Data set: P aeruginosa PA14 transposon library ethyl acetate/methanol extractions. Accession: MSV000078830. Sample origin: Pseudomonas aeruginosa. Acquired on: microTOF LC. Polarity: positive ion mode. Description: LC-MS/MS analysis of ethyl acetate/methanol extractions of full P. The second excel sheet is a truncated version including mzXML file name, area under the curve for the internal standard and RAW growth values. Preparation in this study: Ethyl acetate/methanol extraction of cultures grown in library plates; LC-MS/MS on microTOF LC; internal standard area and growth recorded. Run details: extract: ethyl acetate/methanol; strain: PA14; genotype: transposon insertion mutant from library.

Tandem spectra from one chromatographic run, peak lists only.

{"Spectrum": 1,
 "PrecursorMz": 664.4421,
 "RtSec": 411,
 "mzs": [127.145,141.167,144.075,175.094,177.114,197.066,227.075,254.227,280.173,281.113,284.145,287.137,309.205,331.203,353.299,620.299,661.883,664.447],
 "intensities": [6,5,8,5,8,5,6,7,7,6,7,7,5,6,6,9,6,100]}

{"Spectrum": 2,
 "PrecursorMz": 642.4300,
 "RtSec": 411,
 "mzs": [80.052,89.062,107.071,155.175,161.131,166.096,178.118,205.100,233.089,348.178,377.216,432.121,467.271,527.313,573.572,587.888,625.883,642.430],
 "intensities": [3,2,3,3,2,2,2,2,2,2,3,2,2,2,2,2,2,100]}

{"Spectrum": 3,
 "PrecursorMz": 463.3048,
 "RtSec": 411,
 "mzs": [109.098,331.157,347.181,351.180,352.180,353.191,407.222,408.239,410.250,460.353,461.297,463.303],
 "intensities": [7,6,5,48,16,5,7,6,6,9,5,100]}

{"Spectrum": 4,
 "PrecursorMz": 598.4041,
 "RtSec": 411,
 "mzs": [131.070,144.075,166.096,221.121,243.120,266.256,294.149,369.107,373.381,401.850,455.334,471.345,485.341,543.388,569.808,586.254,596.306,598.403],
 "intensities": [3,3,3,3,3,2,3,3,3,3,2,2,2,2,2,2,2,100]}

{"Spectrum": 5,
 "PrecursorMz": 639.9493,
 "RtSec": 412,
 "mzs": [85.096,97.092,102.070,134.086,161.114,166.090,177.112,188.099,199.147,275.128,284.274,287.140,309.025,362.208,377.214,385.249,421.236,451.384],
 "intensities": [38,39,45,34,38,75,100,36,41,33,51,34,39,33,37,32,88,33]}

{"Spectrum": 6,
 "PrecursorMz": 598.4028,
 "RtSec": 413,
 "mzs": [89.059,122.079,133.085,144.081,260.166,268.195,283.190,287.152,290.206,317.657,333.194,377.198,420.239,556.122,578.484,595.393,596.290,598.400],
 "intensities": [1,2,1,2,1,2,1,1,1,2,2,2,1,1,1,1,4,100]}

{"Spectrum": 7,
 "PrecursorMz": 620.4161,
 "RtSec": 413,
 "mzs": [85.102,89.061,133.087,144.080,177.109,188.097,195.120,199.129,221.140,247.153,286.183,421.247,435.228,464.250,525.282,576.447,618.411,620.415],
 "intensities": [2,1,2,4,1,4,2,2,2,2,2,2,1,2,2,2,2,100]}

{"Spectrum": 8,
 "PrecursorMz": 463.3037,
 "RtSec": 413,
 "mzs": [113.062,189.095,220.061,271.189,351.177,352.183,391.328,404.334,407.234,424.260,461.290,463.305],
 "intensities": [9,5,5,6,49,12,6,7,13,7,3,100]}

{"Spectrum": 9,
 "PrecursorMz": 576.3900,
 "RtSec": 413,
 "mzs": [73.028,133.092,141.160,144.077,175.099,177.133,188.106,333.179,334.134,353.168,360.222,421.246,427.312,434.523,496.399,537.314,573.174,576.389],
 "intensities": [2,5,2,6,3,2,2,3,2,3,3,2,2,4,3,2,2,100]}

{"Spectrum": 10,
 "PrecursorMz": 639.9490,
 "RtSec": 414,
 "mzs": [88.044,166.090,168.106,177.108,211.097,251.096,253.090,256.141,259.098,275.203,306.287,332.330,375.182,377.210,393.184,529.351,592.876,601.446],
 "intensities": [53,38,40,92,100,45,41,66,42,40,45,41,41,90,63,38,44,47]}

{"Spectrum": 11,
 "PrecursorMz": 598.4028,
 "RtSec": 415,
 "mzs": [113.129,133.080,166.088,177.112,221.130,257.152,289.164,327.237,333.208,377.221,421.239,465.276,530.392,547.557,583.954,596.291,596.590,598.400],
 "intensities": [1,1,2,2,1,1,1,1,1,1,1,1,1,1,1,2,1,100]}

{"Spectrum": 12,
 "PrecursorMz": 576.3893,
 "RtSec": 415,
 "mzs": [73.028,113.129,144.075,166.099,228.114,230.111,251.106,445.197,479.260,485.341,501.938,515.293,539.340,569.392,569.656,573.444,574.413,576.390],
 "intensities": [1,2,2,2,2,2,2,2,1,1,2,2,1,2,2,1,2,100]}

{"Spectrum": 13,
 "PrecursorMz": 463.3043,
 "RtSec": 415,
 "mzs": [157.063,181.048,314.269,334.133,337.170,351.179,352.181,353.191,407.240,409.244,423.263,463.305],
 "intensities": [6,6,8,6,8,23,4,17,6,6,6,100]}

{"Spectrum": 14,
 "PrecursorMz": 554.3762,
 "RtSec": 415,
 "mzs": [111.118,133.092,144.077,167.067,179.030,181.126,184.071,193.051,210.087,239.129,288.195,313.129,476.785,480.243,551.356,551.637,552.349,554.378],
 "intensities": [2,2,3,1,1,2,1,2,2,2,1,2,2,2,4,2,2,100]}

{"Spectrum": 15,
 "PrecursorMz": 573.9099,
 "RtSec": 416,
 "mzs": [88.055,124.087,133.084,155.096,166.088,177.112,184.210,188.114,195.075,197.110,289.175,298.219,333.185,334.180,364.232,419.220,525.296,572.306],
 "intensities": [86,95,95,73,86,84,84,100,73,82,86,70,75,70,84,66,68,98]}

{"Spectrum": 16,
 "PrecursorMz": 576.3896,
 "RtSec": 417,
 "mzs": [81.070,89.060,103.072,116.015,188.105,199.102,347.149,377.221,441.338,445.199,451.370,456.735,523.485,543.373,548.854,573.378,573.863,576.389],
 "intensities": [1,1,1,2,2,1,1,1,2,1,1,1,2,2,1,1,1,100]}

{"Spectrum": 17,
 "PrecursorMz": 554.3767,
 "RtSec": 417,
 "mzs": [89.063,166.063,167.066,185.084,204.143,221.035,236.126,237.134,241.067,333.194,350.190,384.335,447.290,494.709,501.366,551.361,551.624,554.373],
 "intensities": [2,1,1,2,1,1,1,2,1,2,1,2,2,1,1,3,2,100]}

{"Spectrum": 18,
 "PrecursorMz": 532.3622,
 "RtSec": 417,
 "mzs": [133.084,144.074,177.116,217.139,255.162,257.162,273.175,289.174,292.228,321.291,333.190,340.889,352.903,375.193,406.219,529.408,529.862,532.362],
 "intensities": [4,3,2,3,3,2,3,3,4,2,3,3,3,2,3,2,3,100]}

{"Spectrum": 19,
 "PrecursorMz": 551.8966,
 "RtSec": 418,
 "mzs": [89.063,97.092,137.055,144.092,149.051,166.095,177.111,183.060,188.105,265.175,314.189,336.222,376.181,407.263,437.217,525.309,549.338,550.363],
 "intensities": [74,55,43,63,48,54,65,100,57,62,45,46,78,49,57,48,82,66]}

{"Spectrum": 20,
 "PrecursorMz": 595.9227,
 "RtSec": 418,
 "mzs": [109.098,144.080,145.078,177.120,203.179,221.130,253.292,254.013,289.163,368.127,378.212,393.204,437.263,481.235,497.281,567.284,592.394,593.378],
 "intensities": [30,39,35,30,37,49,36,25,29,35,24,27,31,24,34,34,100,37]}

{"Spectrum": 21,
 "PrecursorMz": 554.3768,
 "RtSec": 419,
 "mzs": [95.086,138.056,144.074,166.095,168.081,177.116,195.209,207.104,225.110,227.094,288.156,378.274,442.276,551.367,551.639,552.627,552.838,554.373],
 "intensities": [1,1,3,3,1,1,1,1,1,1,1,1,1,2,1,2,1,100]}

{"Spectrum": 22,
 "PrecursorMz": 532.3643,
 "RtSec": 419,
 "mzs": [57.077,73.028,89.057,97.104,123.123,133.084,135.084,150.057,186.091,197.218,210.115,283.190,331.331,377.218,499.727,529.387,530.498,532.359],
 "intensities": [4,3,4,4,5,4,4,3,4,5,5,3,4,5,4,4,3,100]}

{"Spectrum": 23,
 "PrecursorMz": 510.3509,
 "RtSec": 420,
 "mzs": [133.077,172.105,175.111,228.142,253.110,258.154,270.192,353.155,355.326,369.278,457.349,467.395,481.263,507.370,510.344],
 "intensities": [10,5,8,5,5,7,6,5,5,5,7,6,5,6,100]}

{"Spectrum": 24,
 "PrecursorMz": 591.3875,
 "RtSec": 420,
 "mzs": [139.054,238.137,309.328,311.270,349.128,367.148,423.197,461.241,479.266,480.263,481.258,487.252,517.316,547.407,549.407,550.409,587.424,591.388],
 "intensities": [3,2,3,3,6,4,2,4,23,12,3,3,3,4,3,3,2,100]}

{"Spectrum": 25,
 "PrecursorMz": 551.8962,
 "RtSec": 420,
 "mzs": [115.056,123.116,144.078,147.112,166.087,175.094,187.075,205.128,239.072,264.958,265.155,265.934,266.194,426.310,479.238,491.327,543.388,549.334],
 "intensities": [41,43,44,40,49,55,48,46,39,40,41,41,39,39,41,62,40,100]}

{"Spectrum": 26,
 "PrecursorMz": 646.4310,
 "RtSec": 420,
 "mzs": [207.141,223.095,234.147,256.133,262.139,274.146,280.154,281.153,320.147,362.164,414.260,474.286,534.302,584.398,585.401,586.410,644.411,646.431],
 "intensities": [15,31,22,15,14,19,45,14,15,17,15,19,18,17,13,25,52,100]}

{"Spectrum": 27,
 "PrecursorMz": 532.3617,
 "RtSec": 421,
 "mzs": [139.069,144.074,165.087,188.097,221.130,229.145,260.165,276.176,294.280,332.190,437.237,439.813,481.263,489.421,500.382,529.388,529.839,532.360],
 "intensities": [2,7,3,3,4,3,3,3,3,2,3,3,3,3,3,4,3,100]}

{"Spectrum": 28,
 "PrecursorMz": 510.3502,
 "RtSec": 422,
 "mzs": [144.074,177.116,180.106,191.063,235.136,245.931,286.029,294.236,351.265,420.291,467.340,472.098,480.438,507.329],
 "intensities": [100,51,73,59,66,63,61,46,59,49,54,61,54,71]}

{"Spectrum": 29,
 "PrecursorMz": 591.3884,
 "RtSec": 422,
 "mzs": [106.070,125.055,135.107,150.065,163.078,184.132,220.174,277.194,367.142,368.140,461.242,464.272,479.260,480.277,516.783,517.320,580.800,591.383],
 "intensities": [2,2,2,2,2,2,2,3,2,2,3,2,14,5,3,3,2,100]}

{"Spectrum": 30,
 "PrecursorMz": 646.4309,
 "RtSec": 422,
 "mzs": [189.134,205.107,223.100,234.148,235.148,262.139,278.139,280.150,302.141,362.147,472.270,474.283,584.391,585.407,586.409,587.409,644.411,646.433],
 "intensities": [10,10,23,24,13,16,15,26,10,10,10,13,24,10,25,25,47,100]}

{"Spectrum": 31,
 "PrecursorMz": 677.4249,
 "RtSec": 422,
 "mzs": [261.095,279.077,297.093,321.142,393.166,423.433,478.303,505.279,506.279,507.287,525.222,567.269,603.343,617.405,618.401,619.419,674.473,677.425],
 "intensities": [8,15,16,8,8,8,8,46,9,8,8,10,10,46,29,9,8,100]}

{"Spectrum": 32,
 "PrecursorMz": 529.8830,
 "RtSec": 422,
 "mzs": [170.170,195.102,207.141,215.180,221.140,244.075,255.152,268.173,283.254,302.183,358.192,377.205,388.194,405.282,423.249,429.263,527.411,528.349],
 "intensities": [62,40,45,79,62,55,49,45,43,40,72,68,43,47,57,43,62,100]}

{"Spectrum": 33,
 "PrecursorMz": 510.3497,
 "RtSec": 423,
 "mzs": [89.063,144.075,154.018,172.113,177.116,181.109,286.042,324.200,377.234,456.900,471.083,471.340,483.812,491.413,501.768,507.308,508.365,510.346],
 "intensities": [6,8,5,6,11,8,7,8,5,5,5,6,8,5,5,7,7,100]}

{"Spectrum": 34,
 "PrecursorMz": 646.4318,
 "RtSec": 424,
 "mzs": [188.143,216.140,244.138,258.152,260.159,262.147,278.141,280.156,298.164,302.140,414.267,472.265,474.288,584.387,586.400,587.406,644.416,646.432],
 "intensities": [7,11,12,7,7,18,10,17,7,7,10,14,15,9,20,15,13,100]}

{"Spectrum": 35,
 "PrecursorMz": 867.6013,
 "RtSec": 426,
 "mzs": [153.054,171.067,362.232,365.195,413.271,474.356,475.360,476.361,477.322,478.324,479.330,865.623],
 "intensities": [3,5,4,6,9,42,18,5,100,25,6,19]}

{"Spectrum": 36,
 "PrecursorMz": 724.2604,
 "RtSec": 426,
 "mzs": [241.203,359.042,361.226,399.074,403.100,413.279,415.114,417.111,433.129,549.224,627.175,667.204,668.202,669.204,683.234,684.233,685.237,686.239],
 "intensities": [3,5,4,7,4,4,8,5,5,4,5,13,4,7,100,31,38,10]}

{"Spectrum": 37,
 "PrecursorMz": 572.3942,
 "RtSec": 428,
 "mzs": [175.111,202.120,203.125,230.117,248.130,249.138,266.139,267.144,288.123,317.166,318.165,348.148,400.249,460.268,461.277,512.367,513.370,572.393],
 "intensities": [4,16,5,3,31,5,30,8,7,6,5,7,10,17,7,16,5,100]}

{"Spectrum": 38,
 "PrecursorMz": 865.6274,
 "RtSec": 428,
 "mzs": [360.214,362.235,365.198,366.198,391.288,413.262,414.269,417.309,425.876,472.337,473.349,474.355,475.358,477.321,478.327,479.341,496.301,865.626],
 "intensities": [5,7,15,5,8,21,7,6,5,13,6,71,24,100,20,6,8,58]}

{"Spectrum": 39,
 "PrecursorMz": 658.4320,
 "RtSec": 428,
 "mzs": [228.135,246.147,256.133,257.138,270.184,272.197,274.142,275.142,292.156,310.167,314.146,426.267,486.280,487.294,538.380,546.313,598.411,658.434],
 "intensities": [26,22,19,9,33,9,29,10,33,21,9,15,15,10,12,17,35,100]}

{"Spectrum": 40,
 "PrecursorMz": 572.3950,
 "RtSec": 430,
 "mzs": [174.132,175.118,202.124,203.120,220.135,230.118,248.129,249.133,266.139,288.121,317.174,348.141,400.241,460.266,461.275,512.372,513.380,572.392],
 "intensities": [4,4,11,3,5,3,22,3,32,4,3,3,13,21,6,18,3,100]}

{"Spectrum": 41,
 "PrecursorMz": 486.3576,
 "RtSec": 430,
 "mzs": [148.111,172.004,194.132,204.179,244.095,262.105,374.230,375.232,376.250,427.323,428.233,449.273,468.449,483.362,486.355],
 "intensities": [2,2,1,2,2,5,46,13,2,2,2,2,2,1,100]}

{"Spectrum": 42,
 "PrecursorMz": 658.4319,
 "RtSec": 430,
 "mzs": [201.128,228.136,229.123,246.148,256.135,270.186,274.143,292.155,293.161,310.162,374.155,426.251,486.287,487.287,546.308,598.405,599.407,658.425],
 "intensities": [17,13,10,33,9,11,26,50,15,13,9,11,10,11,15,21,10,100]}

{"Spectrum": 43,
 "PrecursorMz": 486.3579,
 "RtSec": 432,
 "mzs": [262.105,374.229,375.231,486.354],
 "intensities": [5,64,8,100]}

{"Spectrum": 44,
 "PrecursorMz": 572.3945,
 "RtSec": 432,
 "mzs": [175.114,202.123,220.134,247.104,248.129,249.120,266.135,267.139,288.119,304.041,348.133,400.248,402.258,416.166,460.272,461.276,512.372,572.392],
 "intensities": [6,16,8,4,21,5,42,10,6,6,5,11,4,7,17,3,22,100]}

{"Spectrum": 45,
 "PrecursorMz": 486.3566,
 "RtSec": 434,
 "mzs": [149.082,161.001,167.074,172.113,176.116,214.134,223.897,245.111,262.101,284.177,313.150,374.228,375.221,467.408,468.456,483.385,483.796,486.356],
 "intensities": [8,5,6,8,6,6,5,5,24,6,5,48,7,5,6,8,7,100]}

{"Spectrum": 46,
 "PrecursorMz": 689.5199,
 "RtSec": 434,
 "mzs": [135.114,164.064,212.050,348.177,356.311,386.211,391.224,453.322,476.317,477.327,498.318,520.324,577.368,580.348,610.475,632.446,658.736,689.516],
 "intensities": [3,2,2,2,2,3,2,3,2,3,2,3,3,3,4,2,2,100]}

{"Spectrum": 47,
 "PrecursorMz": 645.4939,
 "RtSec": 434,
 "mzs": [186.091,227.199,235.140,241.166,244.124,258.154,260.146,263.124,281.144,282.139,282.289,288.210,299.132,300.103,356.287,475.259,642.401,645.492],
 "intensities": [1,1,2,1,1,1,1,2,2,1,1,1,1,1,1,2,1,100]}

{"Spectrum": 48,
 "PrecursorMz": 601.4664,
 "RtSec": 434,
 "mzs": [156.065,173.151,199.056,258.154,260.172,261.164,286.179,294.170,315.252,375.328,401.223,490.253,534.434,543.431,596.432,598.409,598.896,601.464],
 "intensities": [2,2,1,2,4,2,1,2,2,2,2,1,1,1,2,2,1,100]}

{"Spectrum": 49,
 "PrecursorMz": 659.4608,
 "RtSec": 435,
 "mzs": [207.141,223.149,269.150,292.162,333.140,334.135,353.197,354.211,357.243,381.283,418.273,443.319,465.331,488.321,577.464,599.432,600.440,659.461],
 "intensities": [15,42,42,15,17,17,14,21,14,26,15,25,40,17,22,26,14,100]}

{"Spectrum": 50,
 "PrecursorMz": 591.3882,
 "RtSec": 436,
 "mzs": [102.130,165.051,176.142,193.049,211.059,212.065,213.071,229.067,308.179,335.221,460.339,479.259,480.259,481.277,531.369,533.365,535.318,591.389],
 "intensities": [3,5,3,4,14,4,10,5,3,4,4,19,5,11,4,6,5,100]}

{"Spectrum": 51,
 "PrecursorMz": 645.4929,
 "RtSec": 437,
 "mzs": [123.123,174.058,212.087,234.150,236.056,255.233,277.193,289.207,301.220,466.527,474.174,532.301,545.425,581.368,586.420,633.127,641.462,645.490],
 "intensities": [9,7,10,8,8,6,6,6,9,6,6,6,8,6,6,7,6,100]}

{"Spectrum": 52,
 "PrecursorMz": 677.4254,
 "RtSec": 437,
 "mzs": [187.078,193.086,207.104,221.084,239.091,251.084,257.100,260.165,279.085,286.177,289.150,338.333,353.158,617.396,619.422,674.471,675.458,677.425],
 "intensities": [16,17,17,21,67,21,18,26,100,23,20,36,28,15,17,20,36,84]}

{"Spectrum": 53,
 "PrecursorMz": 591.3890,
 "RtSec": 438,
 "mzs": [167.072,177.077,193.053,195.072,211.066,213.077,214.074,229.069,369.159,418.224,419.243,479.267,480.268,481.284,531.365,533.380,571.452,591.387],
 "intensities": [6,5,4,5,8,36,6,5,7,5,4,26,6,11,6,14,4,100]}

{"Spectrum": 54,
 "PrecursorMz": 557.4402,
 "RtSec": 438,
 "mzs": [149.106,150.127,175.044,185.093,200.065,275.149,284.167,288.196,289.161,300.281,302.162,303.171,351.253,411.361,514.410,554.679,555.398,557.441],
 "intensities": [8,6,6,8,9,6,7,17,7,6,9,9,6,6,6,6,14,100]}

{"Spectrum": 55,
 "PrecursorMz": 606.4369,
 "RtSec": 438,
 "mzs": [159.114,216.147,217.119,235.137,258.149,259.155,276.160,280.158,304.156,322.164,323.170,336.164,388.290,416.260,434.285,435.300,546.410,603.464],
 "intensities": [5,8,5,8,5,7,26,5,18,100,14,4,6,4,14,7,13,6]}

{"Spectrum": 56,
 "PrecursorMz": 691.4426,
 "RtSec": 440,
 "mzs": [177.091,187.077,205.086,223.097,233.081,251.092,252.098,269.103,325.163,459.276,519.294,579.309,628.452,631.420,632.421,688.474,689.495,691.442],
 "intensities": [6,8,36,14,26,60,6,45,20,7,14,7,4,16,7,12,12,100]}

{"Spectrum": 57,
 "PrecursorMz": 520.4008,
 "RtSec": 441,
 "mzs": [149.094,163.110,190.121,191.111,208.061,208.124,209.123,232.136,250.145,251.147,278.142,279.139,296.149,408.274,409.270,520.404],
 "intensities": [4,7,8,18,5,4,6,23,100,12,28,8,12,10,5,19]}

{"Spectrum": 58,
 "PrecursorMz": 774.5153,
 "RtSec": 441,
 "mzs": [242.156,260.164,270.153,277.105,286.176,288.165,295.122,306.177,317.157,334.160,337.131,381.344,543.365,602.367,603.381,714.490,772.505,774.511],
 "intensities": [26,40,15,20,14,39,16,18,13,25,19,26,13,17,16,27,17,100]}

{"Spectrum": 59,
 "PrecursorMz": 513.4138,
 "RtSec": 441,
 "mzs": [94.070,172.121,174.075,180.123,266.142,286.029,286.169,324.291,373.307,455.279,472.328,473.215,510.341,510.586,510.802,511.386,511.508,513.415],
 "intensities": [8,9,9,9,6,6,8,7,8,8,6,8,8,7,9,7,7,100]}

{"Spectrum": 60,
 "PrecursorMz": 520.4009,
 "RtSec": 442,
 "mzs": [134.108,149.098,150.096,163.111,190.121,191.108,200.111,208.133,209.122,232.133,250.145,251.149,278.141,279.139,296.148,389.229,408.277,520.398],
 "intensities": [4,12,5,9,6,23,5,4,5,14,100,10,26,6,22,3,12,7]}

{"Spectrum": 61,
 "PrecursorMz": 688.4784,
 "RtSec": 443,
 "mzs": [205.087,223.096,233.087,234.148,244.134,251.093,262.141,269.102,308.146,325.162,404.202,516.329,517.338,576.354,628.456,631.417,686.454,688.478],
 "intensities": [17,10,23,11,10,71,11,42,21,19,16,20,10,13,21,18,18,100]}

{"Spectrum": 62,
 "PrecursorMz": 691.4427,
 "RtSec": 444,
 "mzs": [177.088,205.087,233.082,251.092,252.094,262.141,269.101,270.105,290.143,308.151,325.163,516.328,519.293,628.456,631.418,688.479,689.488,691.437],
 "intensities": [6,29,45,100,14,11,24,10,8,11,13,7,7,9,14,49,24,60]}

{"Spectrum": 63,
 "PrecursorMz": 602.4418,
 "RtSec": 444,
 "mzs": [151.075,161.057,179.069,189.054,197.081,207.064,225.076,226.079,281.135,433.258,488.302,489.314,490.315,493.277,545.380,546.392,600.429,602.440],
 "intensities": [5,25,18,6,7,25,100,12,9,18,8,5,13,20,48,8,16,80]}

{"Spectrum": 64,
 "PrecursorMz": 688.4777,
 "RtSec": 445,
 "mzs": [143.089,205.085,233.081,234.141,244.135,251.092,252.095,269.104,307.152,308.152,325.170,400.244,402.182,626.435,628.455,631.408,686.464,688.480],
 "intensities": [15,20,36,12,12,100,16,20,14,14,12,14,15,16,24,13,29,97]}

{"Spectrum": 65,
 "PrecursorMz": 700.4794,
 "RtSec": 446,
 "mzs": [228.137,246.152,253.071,256.135,261.107,274.141,284.125,292.152,302.141,303.142,317.176,320.150,321.151,416.204,528.329,588.346,640.453,700.477],
 "intensities": [11,8,4,12,6,8,4,7,9,4,4,48,12,9,18,8,18,100]}

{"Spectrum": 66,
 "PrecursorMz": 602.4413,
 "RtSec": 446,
 "mzs": [151.076,179.068,207.065,225.076,226.079,281.135,299.149,432.313,433.258,466.857,488.300,490.315,491.328,493.275,520.368,545.385,600.428,602.438],
 "intensities": [7,12,11,48,9,6,11,6,9,5,10,22,8,17,7,15,30,100]}

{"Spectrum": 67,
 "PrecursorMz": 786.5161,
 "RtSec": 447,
 "mzs": [254.154,270.179,272.169,286.185,288.194,300.165,318.166,328.154,346.161,347.154,364.181,420.234,442.220,554.343,614.361,666.468,726.493,786.512],
 "intensities": [12,12,16,18,14,25,21,21,43,10,26,10,17,13,18,12,28,100]}

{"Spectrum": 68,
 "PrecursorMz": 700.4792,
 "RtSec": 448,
 "mzs": [173.062,216.097,246.145,247.138,256.134,274.138,275.151,284.134,302.136,320.149,321.153,416.196,477.229,528.328,529.341,588.350,640.454,700.478],
 "intensities": [6,6,6,5,8,15,8,7,14,22,11,6,5,11,8,5,17,100]}

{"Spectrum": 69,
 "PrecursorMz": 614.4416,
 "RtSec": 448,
 "mzs": [94.070,195.066,205.146,227.190,316.124,335.100,390.187,391.185,470.279,502.315,503.313,504.315,558.377,559.361,590.006,601.081,612.401,614.438],
 "intensities": [2,2,4,2,5,2,16,2,2,27,4,2,3,2,3,2,4,100]}

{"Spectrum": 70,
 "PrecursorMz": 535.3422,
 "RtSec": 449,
 "mzs": [113.061,143.020,192.210,193.121,220.183,231.126,265.196,286.190,286.697,291.139,307.100,323.144,339.255,378.323,403.269,491.326,493.391,533.325],
 "intensities": [65,50,54,61,50,59,50,67,46,63,57,63,41,43,52,54,57,100]}

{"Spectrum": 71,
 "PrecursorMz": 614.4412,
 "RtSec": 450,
 "mzs": [102.130,122.093,239.052,240.958,316.124,323.201,334.112,372.191,390.189,391.182,409.122,429.223,446.239,502.306,503.317,504.334,573.304,614.440],
 "intensities": [3,2,3,2,3,2,2,4,12,3,2,2,5,26,18,3,2,100]}

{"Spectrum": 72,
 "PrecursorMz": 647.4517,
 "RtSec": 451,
 "mzs": [113.109,130.167,188.158,293.209,311.072,407.324,423.191,424.198,532.271,535.315,536.334,537.347,538.362,554.858,619.456,628.532,645.488,647.453],
 "intensities": [6,4,4,4,5,4,6,4,4,21,5,5,5,6,4,4,7,100]}

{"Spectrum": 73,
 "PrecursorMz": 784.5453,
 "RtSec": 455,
 "mzs": [122.097,123.094,161.099,495.270,551.331,607.404,608.396,663.470],
 "intensities": [100,15,4,13,8,4,7,5]}

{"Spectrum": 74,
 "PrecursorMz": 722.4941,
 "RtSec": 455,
 "mzs": [147.120,383.140,439.205,440.189,495.273,496.267,497.266,498.276,551.326,552.335,607.389,608.400,609.368,663.466,664.461,685.437,686.442,720.558],
 "intensities": [5,23,25,10,46,26,8,6,63,13,31,11,6,23,5,100,9,5]}
